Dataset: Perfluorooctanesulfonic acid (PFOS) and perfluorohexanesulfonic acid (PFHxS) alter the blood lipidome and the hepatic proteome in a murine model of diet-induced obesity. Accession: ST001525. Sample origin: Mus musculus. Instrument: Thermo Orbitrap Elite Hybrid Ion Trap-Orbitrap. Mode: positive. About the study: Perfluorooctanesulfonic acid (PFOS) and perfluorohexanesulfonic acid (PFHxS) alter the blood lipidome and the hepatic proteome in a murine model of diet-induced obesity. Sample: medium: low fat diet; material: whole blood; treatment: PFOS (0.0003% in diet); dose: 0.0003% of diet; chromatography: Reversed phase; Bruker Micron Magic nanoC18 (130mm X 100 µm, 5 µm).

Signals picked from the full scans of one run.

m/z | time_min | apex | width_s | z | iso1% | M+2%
695.155 | 2.19 | 4.9e5 | 20 | 2 | 112 | -
485.046 | 2.19 | 4.6e5 | 17 | - | - | -
491.052 | 2.19 | 4.2e5 | 94 | - | - | -
589.141 | 2.19 | 4.1e5 | 29 | - | - | -
790.247 | 2.19 | 4.1e5 | 46 | - | - | -
555.625 | 2.19 | 4.0e5 | 11 | - | - | -
1139.230 | 2.19 | 3.8e5 | 14 | 1 | 103 | -
543.099 | 2.19 | 3.4e5 | 46 | - | - | -
564.358 | 2.19 | 3.0e5 | 32 | - | - | -
573.147 | 2.23 | 9.8e6 | 29 | 1 | 34 | 21
473.099 | 2.23 | 1.6e6 | 20 | 2 | 92 | -
529.139 | 2.23 | 1.5e6 | 37 | 1 | 27 | -
467.102 | 2.23 | 1.1e6 | 20 | - | - | -
428.074 | 2.23 | 1.1e6 | 19 | 2 | 64 | -
649.115 | 2.23 | 9.7e5 | 19 | 1 | 47 | -
908.237 | 2.23 | 7.8e5 | 46 | 1 | 85 | 67
462.146 | 2.23 | 7.1e5 | 23 | - | - | -
395.233 | 2.23 | 5.0e5 | 17 | - | - | -
723.133 | 2.23 | 4.8e5 | 17 | - | - | -
503.592 | 2.23 | 4.8e5 | 17 | - | - | -
649.145 | 2.28 | 1.2e6 | 52 | 1 | 44 | -
427.059 | 2.28 | 1.1e6 | 26 | - | - | -
619.098 | 2.28 | 5.3e5 | 35 | - | - | -
545.116 | 2.28 | 4.3e5 | 32 | - | - | -
644.189 | 2.28 | 4.0e5 | 12 | - | - | -
667.840 | 2.28 | 3.6e5 | 14 | - | - | -
411.027 | 2.28 | 2.9e5 | 21 | - | - | -
501.078 | 2.33 | 2.3e6 | 24 | 1 | 27 | 22
547.084 | 2.33 | 9.0e5 | 21 | - | - | -
515.093 | 2.33 | 3.2e5 | 13 | - | - | -
478.329 | 2.39 | 4.8e5 | 22 | - | - | -
469.081 | 2.39 | 2.9e5 | 13 | - | - | -
421.317 | 2.56 | 1.1e5 | 16 | - | - | -
393.297 | 2.85 | 6.4e4 | 21 | 1 | 17 | -
393.083 | 2.85 | 5.0e4 | 31 | - | - | -
536.165 | 3.14 | 9.8e4 | 36 | 1 | 38 | 22
462.147 | 3.14 | 5.3e4 | 31 | 1 | 25 | 17
610.184 | 3.14 | 4.7e4 | 36 | 1 | 43 | -
462.147 | 13.02 | 6.3e4 | 1387 | - | - | -
393.210 | 18.59 | 3.9e4 | 11 | 1 | 15 | -
477.230 | 19.42 | 6.7e4 | 12 | 1 | 20 | 3
437.236 | 19.54 | 6.3e4 | 12 | 1 | 15 | 2
432.280 | 19.54 | 4.2e4 | 8 | 1 | 16 | 2
521.257 | 20.18 | 1.2e5 | 13 | 1 | 22 | 4
516.302 | 20.18 | 4.8e4 | 12 | 1 | 23 | 3
499.275 | 20.18 | 4.2e4 | 13 | 1 | 21 | 3
481.262 | 20.38 | 5.2e4 | 13 | 1 | 19 | 3
476.307 | 20.38 | 4.7e4 | 10 | 1 | 19 | 2
565.283 | 20.90 | 1.4e5 | 15 | 1 | 25 | 5
560.328 | 20.90 | 1.0e5 | 15 | 1 | 25 | 4
543.301 | 20.90 | 7.6e4 | 15 | 1 | 23 | 4
520.333 | 21.05 | 6.3e4 | 11 | 1 | 20 | 4
525.288 | 21.05 | 6.1e4 | 11 | 1 | 21 | 4
430.888 | 21.05 | 3.5e4 | 10 | 1 | 8 | 81
609.309 | 21.57 | 1.2e5 | 16 | 1 | 26 | 5
604.354 | 21.57 | 1.0e5 | 16 | 1 | 28 | 5
587.327 | 21.57 | 8.4e4 | 16 | 1 | 27 | 5
564.359 | 21.68 | 9.2e4 | 12 | 1 | 25 | 4
569.314 | 21.68 | 8.0e4 | 12 | 1 | 23 | 4
547.332 | 21.68 | 5.1e4 | 12 | 1 | 23 | 5
610.184 | 21.81 | 6.2e4 | 858 | 1 | 44 | -
536.165 | 21.91 | 1.1e5 | 870 | 1 | 38 | 24
446.120 | 21.95 | 1.1e5 | 1220 | - | - | -
519.139 | 21.95 | 1.1e5 | 1827 | 1 | 36 | 23
447.117 | 21.95 | 6.2e4 | 1634 | 1 | 20 | -
467.102 | 22.06 | 8.8e4 | 429 | 1 | 25 | -
648.380 | 22.12 | 1.6e5 | 15 | 1 | 29 | 6
653.335 | 22.12 | 1.3e5 | 15 | 1 | 28 | 6
631.353 | 22.12 | 8.7e4 | 15 | 1 | 29 | 6
393.298 | 22.12 | 3.2e4 | 30 | 1 | 21 | 2
608.385 | 22.25 | 7.1e4 | 12 | 1 | 27 | 6
613.340 | 22.25 | 3.9e4 | 12 | 1 | 27 | 6
591.359 | 22.25 | 3.4e4 | 12 | 1 | 26 | -
692.406 | 22.67 | 7.8e4 | 13 | 1 | 30 | 7
697.361 | 22.67 | 5.4e4 | 13 | 1 | 30 | 7
675.379 | 22.67 | 3.4e4 | 13 | 1 | 35 | 9
652.411 | 22.76 | 3.8e4 | 12 | 1 | 29 | 7
736.432 | 23.18 | 4.0e4 | 15 | 1 | 31 | 9
501.291 | 23.91 | 3.3e4 | 17 | 2 | 44 | -
523.304 | 24.29 | 4.6e4 | 20 | 2 | 48 | -
531.817 | 24.29 | 3.4e4 | 19 | 2 | 46 | -
545.317 | 24.60 | 6.0e4 | 17 | 2 | 54 | -
553.830 | 24.60 | 4.1e4 | 19 | 2 | 50 | -
567.330 | 24.91 | 7.2e4 | 19 | 2 | 57 | -
575.843 | 24.91 | 4.6e4 | 19 | 2 | 57 | -
589.343 | 25.18 | 8.8e4 | 16 | 2 | 60 | -
597.856 | 25.18 | 6.0e4 | 15 | 2 | 63 | -
600.334 | 25.18 | 3.3e4 | 19 | 2 | 58 | -
611.356 | 25.42 | 8.7e4 | 18 | 2 | 62 | -
619.869 | 25.42 | 5.6e4 | 18 | 2 | 56 | -
633.369 | 25.71 | 7.4e4 | 18 | 2 | 61 | -
641.882 | 25.71 | 5.0e4 | 18 | 2 | 62 | -
655.382 | 25.93 | 5.0e4 | 17 | 2 | 67 | -
663.896 | 25.98 | 3.3e4 | 13 | 2 | 65 | -
431.086 | 27.91 | 6.5e4 | 43 | 1 | 13 | 2
413.077 | 27.91 | 4.8e4 | 20 | 1 | 23 | 2
523.114 | 30.10 | 4.1e4 | 14 | 1 | 29 | 6
377.262 | 33.12 | 3.4e5 | 20 | - | - | -
393.297 | 33.73 | 6.3e4 | 58 | - | - | -
359.028 | 33.79 | 1.2e5 | 132 | - | - | -
415.051 | 33.87 | 7.5e4 | 34 | 1 | 17 | 12
413.073 | 34.22 | 5.6e4 | 166 | - | - | -
411.094 | 34.46 | 5.6e5 | 157 | 1 | 36 | 17
554.175 | 34.52 | 3.4e4 | 129 | 1 | 35 | 21
487.092 | 34.60 | 7.0e4 | 162 | 1 | 24 | -
415.051 | 34.68 | 6.7e4 | 16 | - | - | -
485.112 | 34.72 | 5.7e5 | 146 | 1 | 41 | 23
427.186 | 34.92 | 4.4e5 | 26 | 1 | 20 | 2
405.203 | 34.92 | 3.3e5 | 40 | 1 | 19 | 1
358.066 | 35.05 | 4.0e4 | 143 | - | - | -
415.051 | 35.11 | 6.3e4 | 16 | 1 | 16 | 8
559.130 | 35.19 | 2.7e5 | 94 | 1 | 44 | 22
427.192 | 35.44 | 6.1e4 | 12 | 1 | 28 | -
409.163 | 35.51 | 8.1e4 | 10 | 1 | 17 | -
376.259 | 35.99 | 1.2e7 | 20 | 1 | 25 | 2
398.241 | 35.99 | 3.8e6 | 66 | 1 | 25 | 3
393.286 | 36.06 | 2.0e5 | 16 | 1 | 17 | 1
773.492 | 36.06 | 1.6e5 | 14 | 1 | 40 | 10
751.510 | 36.06 | 7.4e4 | 12 | 1 | 42 | 10
768.536 | 36.06 | 4.7e4 | 14 | 1 | 44 | 9
513.230 | 36.49 | 1.4e5 | 14 | 1 | 16 | -
387.194 | 36.58 | 1.6e6 | 12 | 1 | 21 | 2
409.176 | 36.58 | 1.5e6 | 12 | 1 | 21 | 2
453.173 | 36.70 | 8.6e4 | 11 | 1 | 13 | -
437.193 | 36.77 | 2.0e5 | 13 | 1 | 22 | 2
415.211 | 36.77 | 7.8e4 | 13 | 1 | 18 | -
413.074 | 36.87 | 1.7e5 | 52 | 1 | 20 | 12
561.128 | 37.00 | 1.3e5 | 85 | 1 | 22 | 5
554.175 | 37.00 | 3.9e4 | 51 | 1 | 32 | 20
539.209 | 37.08 | 6.6e5 | 17 | 1 | 26 | 3
534.254 | 37.08 | 1.6e5 | 17 | 1 | 19 | -
517.227 | 37.08 | 9.7e4 | 17 | 1 | 17 | -
359.239 | 37.21 | 7.5e4 | 13 | 1 | 11 | -
599.266 | 37.21 | 4.4e4 | 13 | 1 | 23 | -
760.584 | 37.27 | 7.5e4 | 221 | - | - | -
625.246 | 37.61 | 6.7e4 | 11 | 1 | 23 | -
485.113 | 37.79 | 1.2e6 | 173 | 1 | 44 | 28
357.277 | 37.79 | 3.7e4 | 12 | 1 | 17 | -
463.131 | 37.87 | 4.5e4 | 104 | 1 | 23 | -
413.074 | 38.27 | 3.4e4 | 11 | - | - | -
352.340 | 38.77 | 7.2e4 | 104 | 1 | 12 | -
487.093 | 38.99 | 1.8e5 | 12 | 1 | 28 | 14
469.081 | 39.12 | 1.0e5 | 53 | 1 | 22 | 12
577.133 | 39.16 | 3.8e4 | 10 | 1 | 27 | 6
411.094 | 39.47 | 1.4e6 | 19 | 1 | 36 | 21
389.112 | 39.47 | 5.6e4 | 11 | 1 | 16 | 13
561.110 | 40.47 | 7.0e4 | 13 | 1 | 32 | 19
463.130 | 40.58 | 7.3e4 | 12 | 1 | 24 | 19
628.193 | 40.58 | 4.8e4 | 12 | - | - | -
447.099 | 40.58 | 3.5e4 | 12 | - | - | -
463.130 | 40.87 | 1.3e5 | 13 | - | - | -
447.100 | 40.87 | 3.6e4 | 17 | 1 | 23 | -
352.340 | 40.93 | 2.2e5 | 74 | - | - | -
559.131 | 40.97 | 1.5e6 | 13 | 1 | 47 | 23
359.028 | 40.97 | 6.2e5 | 13 | 1 | 19 | 15
416.037 | 40.97 | 5.4e5 | 17 | - | - | -
1037.269 | 40.97 | 3.7e5 | 13 | 1 | 101 | 90
475.003 | 40.97 | 2.2e5 | 13 | - | - | -
1114.286 | 40.97 | 1.4e5 | 13 | - | - | -
760.584 | 40.97 | 1.3e5 | 13 | 1 | 43 | 7
418.995 | 40.97 | 1.1e5 | 13 | 1 | 25 | 18
635.128 | 40.97 | 9.0e4 | 13 | 1 | 44 | 29
549.021 | 40.97 | 8.4e4 | 13 | - | - | -
741.194 | 40.97 | 7.1e4 | 13 | - | - | -
367.992 | 40.97 | 6.9e4 | 13 | 1 | 20 | 16
402.964 | 40.97 | 6.2e4 | 13 | - | - | -
1072.305 | 40.97 | 5.2e4 | 13 | 1 | 90 | 85
734.568 | 40.97 | 4.8e4 | 13 | 1 | 38 | 7
832.239 | 40.97 | 4.6e4 | 13 | 1 | 62 | 61
505.087 | 40.97 | 4.6e4 | 17 | 1 | 34 | 28
758.220 | 40.97 | 4.6e4 | 13 | 1 | 57 | 44
477.000 | 40.97 | 4.0e4 | 13 | 1 | 27 | 7
707.167 | 40.97 | 3.9e4 | 13 | 1 | 48 | 41
788.615 | 40.97 | 3.8e4 | 13 | 1 | 41 | 13
561.110 | 40.97 | 3.5e4 | 13 | 1 | 36 | 24
565.070 | 40.97 | 3.4e4 | 13 | - | - | -
709.147 | 40.97 | 3.3e4 | 13 | 1 | 47 | 31
637.092 | 40.97 | 3.2e4 | 13 | - | - | -
445.120 | 41.16 | 1.9e6 | 34 | 1 | 38 | 20
373.099 | 41.16 | 1.4e6 | 34 | - | - | -
463.129 | 41.16 | 2.6e5 | 17 | 1 | 23 | -
519.138 | 41.16 | 2.2e5 | 31 | 1 | 32 | 21
889.230 | 41.16 | 2.0e5 | 14 | 1 | 85 | 68
374.098 | 41.16 | 1.7e5 | 34 | 1 | 10 | 4
963.250 | 41.16 | 1.5e5 | 24 | 1 | 97 | 78
554.175 | 41.16 | 6.5e4 | 28 | 1 | 36 | 19
375.095 | 41.16 | 5.7e4 | 31 | 1 | 11 | -
537.148 | 41.16 | 3.4e4 | 21 | 1 | 32 | 22
611.167 | 41.23 | 4.6e4 | 14 | 1 | 44 | 26
633.149 | 41.32 | 8.0e5 | 13 | 1 | 51 | 30
577.125 | 41.32 | 2.4e5 | 13 | 1 | 40 | 26
593.156 | 41.32 | 1.7e5 | 32 | 1 | 46 | 26
628.193 | 41.32 | 1.6e5 | 21 | 1 | 39 | 30
361.025 | 41.32 | 8.6e4 | 13 | 1 | 14 | 6
367.992 | 41.56 | 5.0e4 | 59 | - | - | -
637.304 | 41.73 | 6.7e4 | 18 | 1 | 31 | 6
469.313 | 42.00 | 7.0e4 | 11 | 1 | 21 | -
559.131 | 42.64 | 6.8e5 | 42 | 1 | 40 | 20
519.138 | 42.64 | 1.7e5 | 15 | 1 | 31 | 20
543.099 | 42.94 | 9.1e4 | 21 | 1 | 32 | 21
709.147 | 43.23 | 4.4e4 | 31 | 1 | 50 | 32
352.340 | 43.99 | 5.0e5 | 62 | 1 | 13 | -
1111.287 | 44.13 | 5.1e5 | 28 | 1 | 108 | 97
1037.268 | 44.13 | 4.9e5 | 24 | - | - | -
815.212 | 44.13 | 4.9e5 | 24 | 1 | 70 | 50
577.125 | 44.13 | 4.3e5 | 56 | 1 | 44 | 24
1186.306 | 44.13 | 2.9e5 | 28 | 1 | 96 | 69
593.156 | 44.13 | 2.6e5 | 49 | 1 | 41 | 27
965.248 | 44.13 | 2.5e5 | 24 | 1 | 61 | -
1040.266 | 44.13 | 2.5e5 | 24 | - | - | -
1185.305 | 44.13 | 2.4e5 | 28 | - | - | -
628.193 | 44.13 | 1.4e5 | 68 | 1 | 44 | 30
521.117 | 44.13 | 1.4e5 | 33 | - | - | -
1259.324 | 44.13 | 1.0e5 | 28 | 1 | 123 | -
799.180 | 44.13 | 9.0e4 | 20 | 1 | 69 | 56
373.081 | 44.13 | 8.7e4 | 60 | - | - | -
685.185 | 44.13 | 7.2e4 | 28 | 1 | 62 | 34
611.167 | 44.13 | 7.0e4 | 16 | 1 | 52 | 33
760.583 | 44.13 | 5.9e4 | 44 | 1 | 43 | 11
725.162 | 44.13 | 4.5e4 | 16 | - | - | -
873.199 | 44.13 | 4.4e4 | 24 | 1 | 80 | 62
639.627 | 44.13 | 3.4e4 | 47 | 1 | 41 | 8
431.087 | 44.25 | 4.7e6 | 74 | 1 | 27 | -
445.120 | 44.25 | 4.2e6 | 53 | 1 | 43 | 24
667.175 | 44.25 | 6.6e5 | 24 | 1 | 54 | 35
651.144 | 44.25 | 4.1e5 | 24 | 1 | 45 | 31
361.025 | 44.25 | 1.8e5 | 57 | - | - | -
374.097 | 44.25 | 1.1e5 | 53 | 1 | 10 | -
382.044 | 44.25 | 4.0e4 | 44 | 1 | 19 | 14
449.113 | 44.25 | 4.0e4 | 53 | 1 | 10 | -
375.095 | 44.25 | 3.7e4 | 56 | - | - | -
707.168 | 44.32 | 1.6e6 | 24 | 1 | 65 | 46
360.027 | 44.32 | 2.5e5 | 33 | - | - | -
702.212 | 44.32 | 2.1e5 | 24 | - | - | -
704.210 | 44.32 | 7.3e4 | 24 | 1 | 43 | -
633.149 | 44.39 | 1.6e6 | 73 | 1 | 56 | 35
832.238 | 44.39 | 6.4e4 | 61 | 1 | 75 | -
1151.279 | 44.39 | 5.8e4 | 12 | 1 | 104 | 101
1077.260 | 44.39 | 5.6e4 | 12 | 1 | 90 | 91
837.194 | 44.39 | 4.6e4 | 17 | 1 | 75 | 50
1226.299 | 44.39 | 3.2e4 | 17 | 1 | 89 | 72
355.070 | 44.53 | 1.7e7 | 80 | 1 | 35 | 23
373.098 | 44.53 | 8.9e5 | 53 | - | - | -
359.063 | 44.53 | 1.4e5 | 75 | - | - | -
369.352 | 44.73 | 4.2e4 | 37 | 1 | 24 | -
352.340 | 44.80 | 7.7e5 | 54 | 1 | 17 | 1
639.627 | 44.80 | 3.6e4 | 33 | 1 | 50 | -
783.165 | 45.36 | 7.2e4 | 62 | 1 | 60 | 42
1112.288 | 45.49 | 1.1e6 | 16 | 1 | 99 | 62
1037.269 | 45.49 | 1.0e6 | 16 | 1 | 101 | 92
1111.287 | 45.49 | 1.0e6 | 16 | - | - | -
889.232 | 45.49 | 9.5e5 | 16 | 1 | 83 | 67
963.250 | 45.49 | 9.0e5 | 16 | 1 | 93 | 80
815.213 | 45.49 | 7.6e5 | 16 | 1 | 76 | 58
1186.306 | 45.49 | 5.5e5 | 16 | 1 | 103 | 68
1185.305 | 45.49 | 4.6e5 | 16 | - | - | -
577.126 | 45.49 | 4.6e5 | 16 | 1 | 42 | 20
1077.261 | 45.49 | 2.9e5 | 16 | 1 | 96 | 83
832.239 | 45.49 | 2.7e5 | 16 | 1 | 68 | 52
1151.279 | 45.49 | 2.6e5 | 16 | 1 | 103 | 92
1003.242 | 45.49 | 2.2e5 | 16 | 1 | 84 | 67
929.224 | 45.49 | 2.0e5 | 16 | 1 | 80 | 61
781.186 | 45.49 | 1.9e5 | 21 | 1 | 65 | 42
1259.324 | 45.49 | 1.7e5 | 16 | 1 | 119 | -
1146.324 | 45.49 | 1.4e5 | 16 | 1 | 91 | 88
1072.305 | 45.49 | 1.4e5 | 16 | 1 | 95 | 83
799.181 | 45.49 | 1.4e5 | 16 | 1 | 67 | 45
837.194 | 45.49 | 1.3e5 | 16 | 1 | 71 | 50
1225.298 | 45.49 | 1.1e5 | 16 | 1 | 122 | 110
725.162 | 45.49 | 1.0e5 | 16 | 1 | 60 | -
906.257 | 45.49 | 9.7e4 | 16 | 1 | 78 | 56
505.087 | 45.49 | 9.6e4 | 82 | - | - | -
873.200 | 45.49 | 9.6e4 | 16 | 1 | 83 | 71
689.158 | 45.49 | 9.5e4 | 12 | 1 | 62 | 37
549.021 | 45.49 | 9.4e4 | 82 | - | - | -
998.287 | 45.49 | 9.2e4 | 16 | 1 | 86 | 70
593.157 | 45.49 | 9.0e4 | 16 | 1 | 43 | 25
653.124 | 45.49 | 8.6e4 | 21 | 1 | 53 | 34
855.205 | 45.49 | 8.5e4 | 16 | 1 | 71 | 49
924.268 | 45.49 | 8.1e4 | 16 | 1 | 90 | 72
968.246 | 45.49 | 8.0e4 | 16 | 1 | 44 | -
1021.237 | 45.49 | 7.5e4 | 16 | 1 | 92 | 73
760.583 | 45.49 | 7.4e4 | 33 | 1 | 45 | 15
1221.343 | 45.49 | 7.3e4 | 16 | 1 | 92 | 57
911.213 | 45.49 | 6.6e4 | 21 | - | - | -
948.219 | 45.49 | 6.5e4 | 16 | - | - | -
913.192 | 45.49 | 6.2e4 | 16 | 1 | 91 | 77
727.142 | 45.49 | 5.7e4 | 16 | - | - | -
980.276 | 45.49 | 5.7e4 | 16 | 1 | 89 | 61
1220.343 | 45.49 | 5.6e4 | 16 | - | - | -
686.187 | 45.49 | 5.5e4 | 21 | - | - | -
633.149 | 45.49 | 5.5e4 | 21 | 1 | 44 | 26
595.136 | 45.49 | 5.2e4 | 16 | - | - | -
744.191 | 45.49 | 4.9e4 | 16 | 1 | 34 | -
1299.316 | 45.49 | 4.4e4 | 16 | 1 | 108 | -
1095.255 | 45.49 | 4.3e4 | 16 | 1 | 93 | 91
908.238 | 45.49 | 4.1e4 | 16 | 1 | 82 | 66
857.185 | 45.49 | 3.8e4 | 25 | 1 | 77 | 67
950.218 | 45.49 | 3.5e4 | 16 | - | - | -
850.250 | 45.49 | 3.3e4 | 16 | 1 | 67 | 54
639.089 | 45.49 | 3.3e4 | 115 | - | - | -
543.100 | 45.56 | 1.0e6 | 17 | 1 | 38 | 21
702.213 | 45.56 | 8.7e5 | 21 | 1 | 59 | 39
521.118 | 45.56 | 6.5e5 | 21 | 1 | 34 | 20
776.231 | 45.56 | 8.3e4 | 21 | 1 | 62 | 45
483.133 | 45.56 | 6.4e4 | 41 | 1 | 25 | 20
538.144 | 45.56 | 5.1e4 | 17 | 1 | 33 | -
576.159 | 45.56 | 3.6e4 | 21 | 1 | 38 | 21
449.113 | 46.04 | 7.6e4 | 41 | - | - | -
362.024 | 46.04 | 3.9e4 | 102 | - | - | -
832.238 | 46.11 | 9.6e4 | 49 | - | - | -
837.193 | 46.11 | 6.1e4 | 45 | 1 | 67 | 49
565.566 | 46.18 | 8.8e4 | 45 | 1 | 38 | 7
834.237 | 46.18 | 4.9e4 | 62 | - | - | -
415.073 | 46.18 | 4.2e4 | 74 | 1 | 28 | 24
617.118 | 46.52 | 6.1e5 | 65 | 1 | 39 | 22
685.203 | 46.52 | 5.1e5 | 74 | 1 | 53 | -
689.157 | 46.52 | 4.3e5 | 74 | 1 | 52 | -
1077.260 | 46.52 | 2.5e5 | 74 | 1 | 101 | 89
1151.278 | 46.52 | 2.2e5 | 74 | 1 | 110 | 95
1225.297 | 46.52 | 1.1e5 | 74 | 1 | 107 | 109
597.133 | 46.52 | 8.4e4 | 74 | - | - | -
911.212 | 46.52 | 5.7e4 | 74 | - | - | -
692.155 | 46.52 | 5.6e4 | 74 | 1 | 58 | -
527.159 | 46.52 | 5.3e4 | 37 | 1 | 25 | -
908.255 | 46.52 | 4.5e4 | 74 | 1 | 48 | 18
1299.316 | 46.52 | 4.4e4 | 74 | 1 | 122 | -
1150.321 | 46.52 | 4.2e4 | 74 | - | - | -
688.198 | 46.52 | 3.7e4 | 74 | 1 | 35 | -
985.231 | 46.52 | 3.5e4 | 78 | 1 | 96 | 52
981.276 | 46.52 | 3.4e4 | 74 | 1 | 75 | 49
684.202 | 46.79 | 9.8e5 | 74 | - | - | -
595.136 | 46.79 | 3.1e5 | 74 | 1 | 43 | -
612.162 | 46.79 | 2.1e5 | 45 | 1 | 37 | 27
691.155 | 46.79 | 1.5e5 | 74 | - | - | -
687.200 | 46.79 | 1.2e5 | 74 | - | - | -
912.213 | 47.00 | 4.2e4 | 74 | - | - | -
707.168 | 47.07 | 7.0e6 | 45 | 1 | 66 | 52
667.176 | 47.07 | 2.3e6 | 45 | 1 | 64 | 43
359.028 | 47.07 | 2.0e6 | 98 | 1 | 22 | 16
651.144 | 47.07 | 1.7e6 | 90 | 1 | 60 | 37
965.249 | 47.07 | 1.4e6 | 74 | - | - | -
685.186 | 47.07 | 2.0e5 | 37 | 1 | 39 | 30
521.135 | 47.07 | 1.6e5 | 41 | 1 | 28 | 12
725.162 | 47.07 | 1.6e5 | 74 | - | - | -
947.218 | 47.07 | 1.4e5 | 74 | 1 | 80 | -
723.141 | 47.07 | 7.2e4 | 45 | 1 | 57 | 41
727.160 | 47.07 | 6.6e4 | 69 | 1 | 42 | -
557.151 | 47.07 | 5.6e4 | 29 | 1 | 36 | 30
950.217 | 47.07 | 5.3e4 | 74 | - | - | -
913.192 | 47.07 | 5.2e4 | 74 | 1 | 76 | -
382.044 | 47.07 | 5.2e4 | 98 | 1 | 25 | -
875.198 | 47.07 | 5.0e4 | 78 | - | - | -
594.157 | 47.07 | 3.8e4 | 78 | - | - | -
429.089 | 47.13 | 2.3e7 | 49 | 1 | 43 | 30
445.120 | 47.13 | 8.5e6 | 41 | 1 | 43 | 27
357.067 | 47.13 | 2.6e6 | 49 | - | - | -
702.213 | 47.13 | 1.8e6 | 41 | 1 | 60 | 40
373.098 | 47.13 | 8.4e5 | 45 | 1 | 2 | 4
433.082 | 47.13 | 3.3e5 | 49 | 1 | 14 | 4
449.113 | 47.13 | 1.0e5 | 41 | 1 | 14 | -
374.097 | 47.13 | 9.3e4 | 45 | - | - | -
463.130 | 47.13 | 8.0e4 | 41 | 1 | 26 | 18
413.058 | 47.13 | 3.4e4 | 49 | 1 | 33 | -
358.066 | 47.20 | 3.5e5 | 49 | - | - | -
617.118 | 47.88 | 6.1e5 | 50 | 1 | 45 | 27
1003.242 | 47.88 | 5.8e5 | 53 | 1 | 93 | 78
998.287 | 47.88 | 3.4e5 | 50 | 1 | 89 | 75
929.224 | 47.88 | 2.8e5 | 46 | 1 | 83 | 72
855.205 | 47.88 | 1.1e5 | 54 | 1 | 76 | 46
1072.305 | 47.88 | 1.0e5 | 53 | 1 | 106 | 93
1146.324 | 47.88 | 9.6e4 | 53 | 1 | 99 | 94
906.258 | 47.88 | 8.0e4 | 53 | 1 | 72 | 55
908.237 | 47.88 | 4.2e4 | 50 | 1 | 77 | 60
601.178 | 47.88 | 4.0e4 | 46 | 1 | 44 | 22
980.276 | 47.88 | 3.8e4 | 53 | - | - | -
889.232 | 47.95 | 9.4e5 | 41 | 1 | 85 | 71
966.249 | 47.95 | 8.5e5 | 41 | 1 | 50 | -
1112.288 | 47.95 | 6.7e5 | 41 | - | - | -
1038.269 | 47.95 | 6.3e5 | 53 | 1 | 87 | -
1037.268 | 47.95 | 6.1e5 | 57 | - | - | -
815.213 | 47.95 | 2.7e5 | 58 | 1 | 78 | 56
1041.265 | 47.95 | 1.8e5 | 57 | - | - | -
924.269 | 47.95 | 1.5e5 | 50 | 1 | 83 | 66
947.219 | 47.95 | 1.4e5 | 41 | - | - | -
1116.284 | 47.95 | 1.1e5 | 41 | - | - | -
873.200 | 47.95 | 1.0e5 | 37 | 1 | 74 | 60
850.250 | 47.95 | 6.0e4 | 50 | 1 | 80 | 52
799.181 | 47.95 | 5.1e4 | 58 | 1 | 77 | 52
1021.237 | 47.95 | 4.4e4 | 37 | 1 | 88 | 69
1220.342 | 48.02 | 4.9e4 | 57 | 1 | 112 | -
595.137 | 48.09 | 3.6e5 | 46 | - | - | -
857.184 | 48.09 | 1.1e5 | 62 | 1 | 68 | 49
1263.322 | 48.09 | 8.9e4 | 41 | - | - | -
1191.301 | 48.09 | 4.3e4 | 41 | - | - | -
543.136 | 48.09 | 4.2e4 | 50 | 1 | 41 | 28
797.160 | 48.29 | 3.2e4 | 61 | - | - | -
356.071 | 48.58 | 2.7e6 | 133 | - | - | -
617.118 | 48.99 | 9.0e5 | 37 | 1 | 48 | 24
537.535 | 48.99 | 2.6e5 | 93 | - | - | -
